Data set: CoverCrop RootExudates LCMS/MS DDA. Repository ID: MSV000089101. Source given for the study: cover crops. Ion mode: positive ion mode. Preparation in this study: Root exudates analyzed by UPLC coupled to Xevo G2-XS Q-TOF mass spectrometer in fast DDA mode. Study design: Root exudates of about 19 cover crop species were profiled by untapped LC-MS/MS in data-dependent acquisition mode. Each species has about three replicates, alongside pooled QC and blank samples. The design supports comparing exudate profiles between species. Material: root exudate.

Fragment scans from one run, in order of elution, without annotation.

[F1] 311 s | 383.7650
mz,intensity
100.117,12
114.091,100
114.098,31
128.075,7
155.126,8
182.162,9
196.172,32
209.167,8
210.158,16
223.137,6
223.161,6
294.190,11
299.130,30
303.161,6
323.233,13
326.278,6
338.215,15
340.283,8

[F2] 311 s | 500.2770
mz,intensity
112.111,45
114.092,69
228.158,33
228.180,59
241.090,49
241.200,62
274.720,37
275.098,69
278.154,40
303.134,39
311.210,35
339.162,41
365.183,71
383.190,95
458.152,44
459.216,49
482.284,90
482.302,100

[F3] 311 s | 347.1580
mz,intensity
197.098,49
213.103,10
223.116,13
225.092,100
225.130,5
226.096,15
251.101,6
251.113,13
265.159,38
266.167,5
283.170,55
284.177,8
293.154,9
301.179,14
301.197,8
307.150,6
311.168,9
329.183,5

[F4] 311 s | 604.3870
mz,intensity
110.074,69
114.095,81
195.135,63
228.166,62
333.081,60
351.210,73
392.301,49
395.219,61
397.723,55
401.151,66
402.249,52
525.877,65
560.223,100
587.231,51

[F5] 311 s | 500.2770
mz,intensity
114.091,28
115.075,44
156.071,32
195.067,28
197.096,28
231.107,57
238.126,31
244.185,46
275.089,30
287.142,46
311.181,33
333.110,27
372.294,42
411.651,50
429.843,36
482.287,38
484.132,30
492.364,100

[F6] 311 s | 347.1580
mz,intensity
197.097,46
198.098,6
198.109,9
213.093,7
223.116,8
225.092,100
226.094,14
251.106,17
251.116,6
265.162,31
266.168,12
283.167,41
283.178,18
284.167,6
293.154,16
301.181,14
311.158,5
311.168,14

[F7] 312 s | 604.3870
mz,intensity
128.081,55
257.095,61
305.171,63
385.156,53
422.318,54
440.691,55
537.738,76
541.407,100
545.495,57
577.040,62
587.294,67

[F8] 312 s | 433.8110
mz,intensity
114.089,82
114.096,100
207.066,44
209.167,39
276.724,42
277.234,30
279.042,50
283.252,31
305.259,46
311.234,38
322.252,31
326.272,30
361.291,36
361.303,82
361.801,53
378.322,87
401.129,32
416.292,42

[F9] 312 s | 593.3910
mz,intensity
317.087,20
341.248,19
351.754,21
392.299,22
408.282,26
408.776,31
464.320,18
464.833,56
520.883,31
521.356,28
521.378,100
521.878,42
522.378,37
528.345,25
528.375,18
529.888,36
585.414,23
585.908,28

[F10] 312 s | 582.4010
mz,intensity
114.092,69
211.167,22
227.180,42
228.157,50
228.179,21
341.256,38
388.293,20
397.294,40
441.144,22
446.358,26
453.347,30
453.833,37
501.054,27
501.362,19
510.377,100
510.879,23
573.920,59
582.396,58

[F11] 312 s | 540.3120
mz,intensity
114.091,72
210.146,39
226.197,50
227.168,23
227.178,87
228.160,67
276.207,35
282.223,43
336.051,25
340.260,36
341.250,100
395.292,42
405.936,22
458.260,45
484.340,27
522.353,45
523.373,38
523.393,54

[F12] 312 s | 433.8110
mz,intensity
100.113,25
112.113,18
114.092,100
149.028,20
172.163,29
196.185,17
210.144,18
220.187,42
227.177,17
229.175,18
276.725,21
304.754,22
313.277,17
322.258,22
351.279,19
361.298,32
361.799,25
369.826,20

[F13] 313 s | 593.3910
mz,intensity
114.092,71
227.173,29
245.187,27
399.288,25
407.295,23
407.793,73
408.285,61
464.335,43
464.826,67
465.325,48
512.863,24
520.880,80
521.362,81
521.385,100
521.872,25
529.395,37
584.402,32
584.919,28

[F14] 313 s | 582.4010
mz,intensity
114.091,100
341.249,56
341.260,26
381.299,43
388.299,28
397.314,33
437.851,26
438.334,37
453.353,39
453.841,33
454.338,25
454.356,35
509.883,85
534.409,27
561.222,55
573.423,46
573.900,31
574.423,66

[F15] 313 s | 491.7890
mz,intensity
120.093,69
189.107,86
210.155,74
224.171,65
225.089,78
227.110,77
287.219,95
296.193,74
309.165,76
322.255,65
326.178,81
391.192,100
394.271,88
419.282,66
428.290,68
447.243,62
454.257,73
475.332,63

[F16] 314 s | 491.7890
mz,intensity
114.093,58
140.072,63
154.138,82
225.099,58
227.111,71
228.165,61
263.987,74
265.106,57
312.209,70
313.187,65
329.165,62
338.220,87
388.121,56
411.708,56
427.789,86
427.807,100
428.297,67
450.231,91

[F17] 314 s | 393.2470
mz,intensity
72.079,23
93.073,22
107.087,19
114.094,64
138.097,21
157.106,17
176.108,16
204.102,33
232.149,19
277.192,19
312.200,86
340.214,20
340.232,100
353.171,33
358.240,17
375.267,27
376.242,26
378.239,33

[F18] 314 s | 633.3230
mz,intensity
87.047,88
114.092,82
133.087,100
270.139,58
286.111,54
381.170,50
387.795,49
392.288,49
451.750,96
468.136,66
501.264,57
515.040,58
554.592,92
593.206,58
616.179,50
618.956,54
624.864,55
625.779,74

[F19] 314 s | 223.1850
mz,intensity
83.090,36
96.084,17
97.070,15
97.970,38
100.113,21
121.029,63
121.037,20
141.137,15
141.144,31
142.131,15
142.140,39
149.019,28
165.024,11
165.062,15
195.033,13
195.102,11
208.112,40
209.121,100

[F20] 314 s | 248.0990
mz,intensity
83.087,5
102.035,3
121.025,9
121.036,3
130.029,38
148.040,39
149.024,100
150.027,6
233.125,2

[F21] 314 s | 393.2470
mz,intensity
72.080,40
79.058,23
84.089,22
114.092,48
179.089,20
182.160,19
203.115,26
204.103,19
218.119,23
286.179,30
310.129,21
311.186,32
312.185,22
312.196,100
340.227,81
375.158,20
385.805,23
393.252,63

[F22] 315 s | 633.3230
mz,intensity
129.099,50
143.106,42
296.200,63
404.721,84
446.683,44
459.235,72
459.735,44
488.185,48
525.813,42
532.898,100
534.090,56
561.891,86
563.391,91
581.786,73
611.399,73
611.428,73
611.922,82
619.373,56

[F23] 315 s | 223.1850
mz,intensity
55.054,14
79.059,19
83.087,15
83.091,15
97.965,19
97.971,47
114.094,34
121.031,100
137.968,25
141.142,31
142.132,35
149.020,60
149.035,27
179.084,18
208.103,12
208.115,94
208.126,25
209.123,71

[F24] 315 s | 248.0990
mz,intensity
93.033,4
121.028,6
130.028,28
130.036,13
131.033,2
148.040,33
149.024,100
150.030,8

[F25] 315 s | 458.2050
mz,intensity
100.114,53
114.094,39
211.109,100
212.180,26
265.088,23
276.158,43
278.194,25
311.151,30
321.249,42
358.009,31
390.212,25
395.192,25
413.217,25
429.251,57
436.711,60
440.280,31
441.196,31
458.202,49

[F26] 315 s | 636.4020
mz,intensity
89.057,15
89.062,19
113.098,8
131.070,9
133.087,100
143.107,14
143.117,9
177.114,41
187.139,9
195.128,10
221.136,9
221.147,11
283.173,11
327.203,9
601.315,9
602.397,12
619.395,96
620.388,21

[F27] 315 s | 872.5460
mz,intensity
133.088,20
175.103,6
177.112,13
177.120,9
205.145,6
309.188,4
342.210,5
353.222,7
617.369,4
620.759,4
725.495,10
801.908,5
854.144,6
855.523,70
856.511,8
856.540,24
870.471,5
872.555,100

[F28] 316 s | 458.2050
mz,intensity
114.083,47
114.090,39
149.024,47
203.083,50
206.047,60
208.141,49
231.105,37
240.132,52
297.181,38
326.291,94
327.121,37
429.162,49
429.226,49
432.218,37
441.251,37
441.268,40
450.349,48
458.202,100

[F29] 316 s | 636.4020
mz,intensity
89.062,57
99.080,29
113.096,10
133.085,64
133.095,24
143.112,7
177.105,9
177.113,27
231.156,11
239.160,11
264.169,17
306.128,8
411.242,14
568.332,9
606.393,13
619.396,100
620.398,44
636.407,20

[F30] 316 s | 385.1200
mz,intensity
100.113,5
114.092,5
195.063,79
195.078,14
196.075,4
213.073,89
214.080,5
254.124,9
279.073,4
281.102,100
282.100,4
282.110,4
299.110,92
299.127,15
300.117,6
324.197,57
325.216,5
367.204,4

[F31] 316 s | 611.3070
mz,intensity
225.124,37
369.113,77
371.151,40
395.674,39
421.214,52
446.687,80
481.409,41
492.321,39
550.356,100
562.907,90
569.061,39
581.919,63
587.255,67
588.676,44
593.337,47
594.305,38
594.377,44

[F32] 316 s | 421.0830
mz,intensity
112.110,4
114.092,4
149.025,31
155.141,3
171.007,13
185.059,5
207.067,75
208.074,12
213.197,4
215.033,3
229.049,100
230.053,13
265.099,3
265.116,15
268.245,4
272.214,3
292.140,6
324.757,3

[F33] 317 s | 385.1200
mz,intensity
127.036,6
195.064,100
196.064,4
213.075,93
214.077,16
242.119,4
242.131,4
254.116,5
254.129,4
281.101,93
282.107,12
284.046,4
299.107,42
299.121,37
300.115,14
324.197,55
325.197,5
325.208,9

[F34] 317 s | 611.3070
mz,intensity
114.087,50
133.086,67
137.068,49
138.096,66
227.190,81
258.221,62
303.162,58
310.766,58
369.208,64
373.969,54
409.277,68
429.207,53
437.215,58
522.366,58
561.795,100
568.438,63
589.954,52
598.688,53

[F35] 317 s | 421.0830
mz,intensity
114.093,4
149.023,32
149.031,14
150.026,4
171.003,11
172.010,3
196.169,4
207.067,62
208.073,11
229.049,100
230.048,4
230.061,5
265.105,7
317.084,4
339.187,4
353.027,4
375.120,3
385.149,3

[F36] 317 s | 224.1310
mz,intensity
139.089,33
140.096,8
146.097,10
167.120,4
174.127,3
182.144,100
209.122,2

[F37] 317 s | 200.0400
mz,intensity
78.032,6
78.036,4
99.030,4
103.054,8
103.059,5
104.053,5
122.028,4
127.052,6
127.060,7
128.057,6
128.065,10
129.073,4
142.081,5
154.067,100
155.066,5
155.075,7
156.081,50
157.082,7

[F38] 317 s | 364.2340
mz,intensity
69.071,11
94.073,9
114.093,12
131.083,12
168.098,9
220.070,15
228.169,20
230.198,10
233.121,11
241.990,10
243.003,9
265.189,13
280.207,100
281.211,20
282.221,10
297.223,9
300.121,9
346.191,15

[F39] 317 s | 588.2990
mz,intensity
176.146,30
199.120,35
223.118,61
279.177,100
280.181,48
340.280,37
342.258,31
397.253,30
409.180,36
424.250,32
478.522,43
489.309,35
503.824,33
522.369,48
570.255,31
570.357,35
570.852,59
570.898,33

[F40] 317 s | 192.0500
mz,intensity
68.985,5
104.971,5
107.059,10
117.075,6
120.083,6
121.029,5
122.081,9
135.105,6
149.025,19
151.055,100
152.061,5
164.061,14
165.073,30
166.069,9
178.074,11
178.085,9
190.059,6
190.070,14

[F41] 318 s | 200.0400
mz,intensity
78.035,18
94.028,7
103.051,6
104.054,6
115.053,11
117.941,12
128.059,13
128.067,8
130.067,6
130.076,6
131.085,6
154.065,100
155.068,10
155.077,8
155.099,7
156.081,60
157.088,22
182.061,6

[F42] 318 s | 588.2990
mz,intensity
107.052,74
114.086,74
114.094,64
133.085,68
280.177,75
342.243,67
396.054,90
456.225,77
483.207,84
485.226,74
492.108,64
495.251,71
506.863,100
523.326,78
529.238,77
541.234,97
543.239,67
570.255,95

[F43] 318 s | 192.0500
mz,intensity
68.945,5
68.982,9
104.054,5
107.072,11
110.013,4
120.084,9
121.029,14
121.096,8
133.019,12
133.104,6
149.026,6
151.056,100
152.058,8
160.066,6
165.068,32
167.071,5
178.080,38
190.074,13

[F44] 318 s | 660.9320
mz,intensity
83.092,67
184.084,78
426.163,54
457.106,51
477.700,46
617.303,90
633.331,100
659.326,53

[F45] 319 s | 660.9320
mz,intensity
269.230,63
568.893,68
593.739,88
627.356,64
633.339,100
644.335,84
652.443,64

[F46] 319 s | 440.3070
mz,intensity
96.080,22
114.091,100
114.099,81
115.097,20
129.101,19
155.129,16
162.119,20
166.123,30
185.169,20
196.172,27
210.150,28
210.164,40
220.183,44
227.179,27
228.158,18
268.214,73
283.720,18
326.279,18

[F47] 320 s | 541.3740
mz,intensity
114.092,100
210.151,37
210.163,20
228.156,24
228.166,27
241.154,31
266.206,23
266.217,24
284.223,44
340.258,39
341.241,67
341.257,33
393.275,60
397.308,18
411.280,27
414.338,21
523.386,98
524.376,55

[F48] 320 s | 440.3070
mz,intensity
114.092,100
155.133,11
166.124,22
182.154,15
196.171,18
209.173,18
210.150,25
213.197,19
227.176,12
227.186,12
228.165,16
268.211,20
268.224,25
268.716,13
276.732,31
341.251,19
435.331,13
436.331,12

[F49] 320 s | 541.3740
mz,intensity
114.088,34
114.096,100
210.149,25
228.158,24
228.169,19
241.151,56
266.209,26
266.219,32
284.224,40
301.248,19
340.262,36
341.241,22
341.253,35
393.279,46
411.280,36
523.381,56
523.404,25
524.382,44

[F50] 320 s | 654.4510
mz,intensity
115.096,10
227.177,26
228.162,22
390.715,11
393.271,11
396.326,13
410.302,20
411.303,17
413.348,42
432.251,15
523.382,26
524.389,15
537.407,10
636.456,28
636.478,88
637.469,100
637.490,37
638.451,11

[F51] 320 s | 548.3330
mz,intensity
353.780,43
419.270,68
453.257,49
484.333,100

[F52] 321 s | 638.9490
mz,intensity
228.160,48
268.230,29
315.205,55
341.244,32
341.265,39
437.841,31
453.341,40
454.325,31
501.373,33
509.881,50
510.391,59
549.412,30
566.431,98
566.915,62
617.782,86
617.808,28
629.956,80
630.466,100

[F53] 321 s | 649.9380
mz,intensity
464.827,30
520.875,57
521.355,32
521.376,43
528.855,24
577.410,70
577.910,62
578.414,67
578.918,28
584.412,37
584.906,24
585.400,25
586.931,35
640.951,79
641.454,100
641.487,28
641.937,27
641.961,60

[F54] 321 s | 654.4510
mz,intensity
114.093,18
228.162,39
317.215,19
340.260,21
392.306,27
410.307,27
413.345,31
413.362,38
423.284,21
477.374,18
509.406,32
523.396,47
524.386,37
632.428,20
636.457,68
636.484,71
637.461,100
637.498,29

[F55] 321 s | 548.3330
mz,intensity
114.093,62
328.190,46
333.277,55
344.165,49
377.212,48
381.301,65
382.207,63
484.321,81
484.336,100

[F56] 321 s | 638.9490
mz,intensity
114.090,51
210.169,36
309.258,33
315.195,45
341.249,77
453.846,49
501.884,34
510.366,31
510.385,75
516.889,52
566.432,94
566.919,82
567.414,66
574.412,44
629.946,38
629.965,60
630.446,60
630.952,100

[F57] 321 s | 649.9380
mz,intensity
341.252,18
520.880,41
521.355,22
521.375,62
521.871,33
529.898,21
577.419,40
577.910,100
578.421,91
584.409,28
584.896,26
585.930,25
586.446,26
635.006,20
640.950,67
641.447,89
641.953,48
642.455,17

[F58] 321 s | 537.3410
mz,intensity
114.090,69
114.097,21
228.154,22
228.166,22
245.188,30
351.737,49
351.750,32
352.240,38
408.289,100
408.783,79
464.808,22
464.836,88
465.322,72
465.345,55
465.817,20
473.336,29
528.367,33
537.338,54

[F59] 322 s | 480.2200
mz,intensity
126.133,41
131.131,41
237.068,41
253.190,47
265.113,100
309.706,54
322.252,46
323.227,50
340.258,44
345.190,85
352.241,42
374.155,41
381.303,39
423.231,54
435.188,44
436.212,87
451.246,47
458.293,41

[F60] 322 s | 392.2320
mz,intensity
114.087,3
114.095,4
277.094,2
310.182,100
311.189,20

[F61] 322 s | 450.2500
mz,intensity
112.114,48
183.108,28
233.090,42
248.167,28
266.205,37
268.221,44
314.146,32
322.734,45
331.263,32
336.269,100
341.247,42
351.099,36
369.153,41
369.775,34
373.087,44
379.277,60
418.173,27
433.229,32

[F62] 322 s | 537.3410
mz,intensity
114.096,14
132.115,13
210.151,29
242.151,13
279.208,14
295.204,39
342.737,14
351.745,38
352.244,28
392.289,13
408.286,72
408.785,26
464.828,100
465.315,26
465.362,14
473.845,19
528.867,15
537.346,37

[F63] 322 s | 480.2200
mz,intensity
97.070,62
112.114,36
114.092,35
149.021,57
174.932,31
210.153,40
242.091,70
288.129,33
294.190,65
300.134,38
371.224,34
384.193,63
416.778,83
421.355,32
423.234,35
423.254,32
463.254,33
480.227,100

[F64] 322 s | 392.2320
mz,intensity
112.083,2
114.091,5
210.094,3
292.170,3
293.187,3
310.184,100
311.184,14
311.194,5
312.193,3
373.079,2

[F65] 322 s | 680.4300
mz,intensity
87.047,7
89.058,14
89.066,9
133.085,75
177.111,32
187.137,10
221.136,14
231.158,11
275.187,7
283.176,7
317.134,7
327.199,7
371.230,11
646.418,13
663.419,100
664.417,33
664.438,15
680.422,16

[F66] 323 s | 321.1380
mz,intensity
100.076,43
100.111,27
105.065,28
105.071,29
114.090,56
161.133,30
163.142,30
193.094,44
197.132,34
211.113,40
226.155,30
239.131,30
263.123,100
263.132,68
276.184,28
303.162,65
303.247,50
306.156,40

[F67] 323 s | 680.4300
mz,intensity
89.059,14
89.064,14
133.087,70
175.101,7
177.117,26
265.163,15
283.185,19
309.200,7
327.186,9
363.246,16
508.878,6
526.880,7
574.605,8
663.418,100
663.843,8
664.414,24
664.445,6
680.422,8

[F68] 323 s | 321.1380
mz,intensity
79.053,11
105.035,13
108.053,18
114.090,20
124.051,13
124.124,11
126.131,13
137.105,12
175.117,9
190.127,12
231.137,22
250.159,11
258.181,10
263.125,28
263.281,10
303.158,100
303.188,11
303.260,19

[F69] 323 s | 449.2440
mz,intensity
91.059,39
110.065,28
114.097,100
115.101,27
132.093,31
133.106,41
145.072,69
208.085,28
214.204,25
219.180,29
228.162,46
265.091,34
277.807,27
336.280,25
368.702,28
378.773,38
391.210,27
446.883,26

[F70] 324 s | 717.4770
mz,intensity
570.168,1
653.335,1
665.017,1
677.814,1
708.283,1
708.562,1
717.487,100

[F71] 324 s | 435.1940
mz,intensity
100.114,22
112.114,31
114.088,22
149.025,29
238.218,30
255.241,43
265.108,22
293.148,20
320.217,24
323.251,23
336.175,25
337.130,59
337.254,100
378.227,24
391.174,52
399.197,23
410.265,21
435.198,40

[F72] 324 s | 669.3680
mz,intensity
301.187,2
313.188,2
321.055,2
476.975,1
477.523,1
483.309,2
484.990,2
539.515,2
545.333,2
554.270,1
576.546,2
584.228,1
614.463,2
639.822,2
648.940,1
652.050,3
652.265,2
669.367,100

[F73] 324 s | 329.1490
mz,intensity
114.091,11
197.096,35
201.069,22
209.105,14
211.109,15
227.109,100
228.104,9
228.113,12
239.115,11
239.143,8
243.089,8
243.107,23
269.117,15
279.200,8
283.155,14
311.166,21
311.178,12
312.162,14

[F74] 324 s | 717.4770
mz,intensity
312.177,1
575.778,1
647.927,1
661.962,1
695.473,1
717.486,100
